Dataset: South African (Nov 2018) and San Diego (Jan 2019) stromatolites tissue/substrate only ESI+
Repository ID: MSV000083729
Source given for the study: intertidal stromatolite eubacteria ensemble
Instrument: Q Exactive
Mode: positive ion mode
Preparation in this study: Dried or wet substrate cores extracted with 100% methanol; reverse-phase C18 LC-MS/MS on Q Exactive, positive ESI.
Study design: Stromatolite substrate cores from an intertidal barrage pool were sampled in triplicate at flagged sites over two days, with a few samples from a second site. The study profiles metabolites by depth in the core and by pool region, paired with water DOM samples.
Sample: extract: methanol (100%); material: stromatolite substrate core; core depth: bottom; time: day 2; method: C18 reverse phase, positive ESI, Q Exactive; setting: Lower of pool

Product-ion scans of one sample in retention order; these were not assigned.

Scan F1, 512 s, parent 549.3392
#mass/charge,Intensity
107.085,18
115.844,18
131.109,17
133.064,42
137.059,17
151.075,28
161.060,42
179.070,79
181.087,19
189.054,37
191.777,17
197.081,31
207.065,175
225.076,323
230.189,19
281.137,64
377.192,35
433.257,26
437.214,67
489.315,85
549.339,999

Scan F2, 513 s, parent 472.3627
#mass/charge,Intensity
103.006,31
109.065,370
127.035,34
137.060,42
153.054,62
181.049,999
199.060,162
226.076,28
255.122,416
311.184,83
454.006,31
464.134,34

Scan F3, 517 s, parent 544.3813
#mass/charge,Intensity
85.028,67
91.054,34
93.070,50
99.044,25
119.049,52
121.065,36
133.065,37
137.060,207
147.044,68
151.075,24
152.966,20
161.059,46
165.055,300
179.070,44
183.065,999
201.075,78
207.064,116
225.075,146
243.086,168
273.276,22
281.139,118
355.212,32
450.850,31
498.243,20
534.990,27

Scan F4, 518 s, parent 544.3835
#mass/charge,Intensity
85.028,62
91.054,26
93.919,25
115.844,24
119.049,62
137.059,162
147.045,62
155.910,29
161.060,38
165.054,297
179.070,78
183.065,999
201.075,64
207.065,105
212.966,27
225.076,185
243.086,136
281.138,104

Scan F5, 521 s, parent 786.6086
#mass/charge,Intensity
86.096,93
125.000,57
144.911,21
184.073,999
699.552,125
786.616,116

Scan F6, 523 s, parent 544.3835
#mass/charge,Intensity
91.054,62
93.070,31
106.928,21
109.065,28
119.049,47
121.065,20
137.060,290
147.044,68
165.054,353
183.065,999
207.065,26
225.077,34
243.086,79
400.087,20

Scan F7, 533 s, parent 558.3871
#mass/charge,Intensity
81.986,22
97.028,67
105.070,36
107.086,49
123.080,24
133.065,103
135.080,102
151.075,125
161.059,172
169.085,45
179.070,316
189.054,49
193.086,23
197.081,999
207.065,104
221.081,27
225.075,251
234.112,43
235.058,38
239.091,314
257.102,138
267.086,33
334.126,68
369.228,33
446.250,259
502.316,22

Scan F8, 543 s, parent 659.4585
#mass/charge,Intensity
83.047,24
85.908,27
150.983,29
191.087,28
223.144,96
269.149,144
333.141,151
334.126,83
342.409,28
353.206,59
373.939,28
381.276,45
417.271,64
547.332,86
577.460,38
599.439,175
659.457,999

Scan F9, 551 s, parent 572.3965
#mass/charge,Intensity
83.954,32
87.991,26
118.136,25
133.065,41
161.060,100
197.081,37
202.122,145
207.065,115
211.096,47
220.133,61
225.075,171
248.128,147
253.107,214
266.139,213
281.101,53
288.120,52
317.171,63
400.246,126
460.265,114
512.367,81
572.391,999

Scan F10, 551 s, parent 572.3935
#mass/charge,Intensity
161.060,47
175.112,49
179.070,24
202.122,149
207.065,70
208.144,20
220.132,84
221.079,19
225.076,128
230.116,35
248.128,90
253.107,129
266.138,194
269.206,21
288.120,57
317.171,47
348.142,20
400.246,102
460.266,124
512.368,110
572.392,999

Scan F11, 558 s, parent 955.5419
#mass/charge,Intensity
513.177,541
523.157,397
550.184,24
551.192,72
555.187,999
567.187,36
572.190,475
573.197,41
595.185,61
609.199,56
627.209,777
645.219,387
677.245,133

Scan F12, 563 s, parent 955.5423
#mass/charge,Intensity
484.138,24
513.177,694
523.155,390
550.184,69
551.195,81
555.188,999
567.187,31
572.190,641
573.197,48
595.185,42
609.198,117
627.209,913
645.219,624
677.245,212
955.547,40

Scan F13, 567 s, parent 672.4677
#mass/charge,Intensity
143.085,79
143.922,60
145.064,64
159.081,62
161.096,130
169.957,52
187.076,84
189.091,186
205.086,127
207.102,394
215.070,146
217.086,198
219.065,72
233.080,388
235.096,435
237.076,210
243.064,111
243.102,123
251.090,126
255.087,70
261.075,271
269.102,59
275.128,90
279.086,529
297.097,999
317.139,90
335.148,148
353.160,552
381.154,103
409.223,223
564.070,55
623.464,60
672.467,75

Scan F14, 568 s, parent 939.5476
#mass/charge,Intensity
170.921,20
258.805,23
400.189,22
497.183,167
524.169,48
556.195,999
569.203,76
597.202,48
629.224,699
661.251,39

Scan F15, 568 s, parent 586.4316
#mass/charge,Intensity
82.031,61
122.909,62
124.142,53
156.065,74
161.096,233
189.091,858
191.106,188
193.050,798
207.101,637
211.060,576
217.086,196
221.117,67
225.112,107
235.097,999
239.129,97
249.113,395
253.108,68
263.091,83
267.122,398
281.102,358
295.117,915
351.249,66
379.245,102
397.263,78

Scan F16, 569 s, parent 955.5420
#mass/charge,Intensity
77.874,60
78.878,57
99.133,61
241.137,61
245.049,62
275.165,63
513.177,861
523.153,361
551.193,76
555.188,841
567.190,125
572.190,617
609.199,183
627.208,999
642.465,77
645.219,744
677.245,401

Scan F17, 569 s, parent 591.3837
#mass/charge,Intensity
81.070,29
135.871,26
193.050,32
226.136,34
479.261,210
591.387,999

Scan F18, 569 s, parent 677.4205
#mass/charge,Intensity
189.090,62
207.102,59
233.081,106
235.097,52
261.074,66
279.085,165
297.097,81
312.159,82
330.171,90
451.303,49
617.398,178
677.423,999

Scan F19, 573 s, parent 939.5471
#mass/charge,Intensity
497.182,150
524.167,28
556.195,999
569.203,91
597.197,21
629.224,715

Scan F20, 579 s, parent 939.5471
#mass/charge,Intensity
497.182,168
524.166,22
556.195,999
569.204,62
587.215,23
597.203,24
629.224,679
661.247,27

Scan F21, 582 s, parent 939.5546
#mass/charge,Intensity
219.174,61
497.182,159
556.195,999
569.205,63
629.224,697
661.256,45

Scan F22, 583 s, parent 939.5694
#mass/charge,Intensity
219.174,146
497.182,170
524.172,30
556.195,999
569.202,61
629.224,669
661.244,38

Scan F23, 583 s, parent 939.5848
#mass/charge,Intensity
219.174,264
497.182,123
524.167,27
556.195,999
569.199,49
629.224,585
631.398,21
661.249,29
661.410,35
939.595,939

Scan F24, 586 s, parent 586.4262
#mass/charge,Intensity
81.070,37
83.086,21
84.891,21
95.086,27
109.101,29
117.913,23
121.064,48
137.060,59
145.102,24
147.044,38
149.060,44
165.055,128
183.065,75
193.050,206
211.060,999
229.071,32
253.071,35
267.122,113
285.134,47
541.350,24

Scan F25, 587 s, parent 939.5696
#mass/charge,Intensity
153.905,21
219.174,51
395.396,20
497.181,145
556.195,999
569.202,50
629.224,733
661.252,59
775.233,23

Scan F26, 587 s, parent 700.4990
#mass/charge,Intensity
187.075,113
189.092,52
205.086,179
233.081,156
251.091,371
269.102,999
269.130,72
289.145,61
325.165,367
387.045,49
559.477,85

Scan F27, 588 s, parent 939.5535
#mass/charge,Intensity
403.177,21
497.184,113
556.195,999
569.204,70
629.225,672
661.247,50

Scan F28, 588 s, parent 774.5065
#mass/charge,Intensity
144.869,45
184.074,88
242.155,111
260.165,56
260.945,52
270.149,128
276.233,51
288.159,122
316.155,55
334.166,124
352.174,93
398.798,48
438.382,62
476.868,51
542.339,84
602.366,70
714.491,180
774.511,999

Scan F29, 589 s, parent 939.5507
#mass/charge,Intensity
169.027,21
219.174,23
497.185,165
524.175,38
556.195,999
569.203,41
592.891,24
629.223,605
661.250,39

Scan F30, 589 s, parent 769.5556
#mass/charge,Intensity
101.071,195
118.086,35
214.161,59
242.154,238
243.138,187
260.164,193
261.148,56
270.149,232
272.164,56
288.160,397
289.142,59
298.144,58
306.170,257
316.153,233
334.165,968
346.729,34
352.132,51
352.175,999
390.230,34
408.239,279
515.759,34
612.652,34
737.620,36

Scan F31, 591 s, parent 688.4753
#mass/charge,Intensity
109.848,18
110.974,19
161.059,27
206.090,27
216.097,23
216.137,54
217.188,19
234.149,44
244.133,64
251.091,52
251.291,19
252.094,25
262.143,45
270.106,20
290.137,35
305.171,20
308.148,119
364.131,23
404.202,49
516.330,130
576.347,55
628.454,161
688.474,999

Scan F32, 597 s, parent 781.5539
#mass/charge,Intensity
171.080,37
173.060,26
226.159,36
227.143,46
241.212,24
254.154,250
255.138,72
256.169,70
272.163,112
273.148,94
282.149,247
284.163,43
300.159,384
301.144,42
310.144,64
318.170,351
328.154,188
346.165,999
364.175,801
374.231,31
402.228,50
420.238,299
547.303,26

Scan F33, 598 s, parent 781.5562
#mass/charge,Intensity
95.085,22
143.086,22
171.080,24
173.059,41
199.075,33
226.159,38
227.142,46
245.153,26
254.154,187
255.137,64
256.169,76
272.165,142
273.148,96
282.149,230
283.133,37
291.159,29
300.159,405
310.144,49
318.170,333
318.205,26
319.153,41
328.154,190
346.165,999
364.175,667
364.221,32
374.235,30
402.226,52
420.238,330

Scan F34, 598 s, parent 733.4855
#mass/charge,Intensity
101.043,38
189.092,42
201.877,37
207.101,51
235.094,38
297.096,54
337.088,49
449.214,143
561.341,242
621.356,58
673.462,143
733.484,999

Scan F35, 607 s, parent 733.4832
#mass/charge,Intensity
144.972,48
209.766,43
297.096,52
412.984,64
449.214,101
535.058,46
561.339,235
673.463,305
733.486,999

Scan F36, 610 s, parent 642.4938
#mass/charge,Intensity
135.080,66
153.054,85
161.060,133
163.075,382
181.049,434
181.086,127
191.070,110
207.065,336
209.081,227
235.060,192
235.133,54
253.071,999
271.082,166
494.506,59
540.653,65
642.503,67

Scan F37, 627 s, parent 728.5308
#mass/charge,Intensity
148.935,30
155.024,31
159.080,32
161.097,46
177.092,54
179.107,50
189.091,147
193.086,34
203.225,34
205.087,112
207.101,233
226.202,31
233.081,72
235.096,997
237.077,47
239.856,33
251.092,118
279.087,999
297.097,304
353.160,446
409.224,72
474.006,35
526.240,35
541.960,34

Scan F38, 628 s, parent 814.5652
#mass/charge,Intensity
85.964,37
91.864,38
213.091,119
231.102,79
241.086,150
245.082,45
259.096,301
277.107,258
281.102,133
287.091,199
295.116,54
305.102,255
323.113,999
361.165,62
379.175,159
397.185,74
453.245,47
535.269,65
814.561,95

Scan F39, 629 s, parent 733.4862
#mass/charge,Intensity
140.042,31
148.959,26
184.136,24
184.182,24
187.075,34
189.091,57
191.070,26
205.086,44
207.102,81
214.000,28
233.082,51
235.097,83
261.075,39
279.086,109
297.096,107
347.293,23
449.216,50
561.342,68
584.601,24
617.396,27
621.362,44
673.460,145
733.485,999

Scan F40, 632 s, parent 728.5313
#mass/charge,Intensity
121.065,39
143.085,56
145.065,37
145.101,21
159.081,37
161.096,76
171.079,21
187.075,109
189.091,196
191.070,43
205.086,99
207.102,314
215.070,77
217.086,161
219.065,49
233.081,359
235.096,261
237.076,58
243.065,55
251.091,128
255.086,70
261.076,278
275.128,26
279.086,762
289.143,26
297.097,999
307.155,23
317.138,40
335.150,56
353.159,388
409.222,72
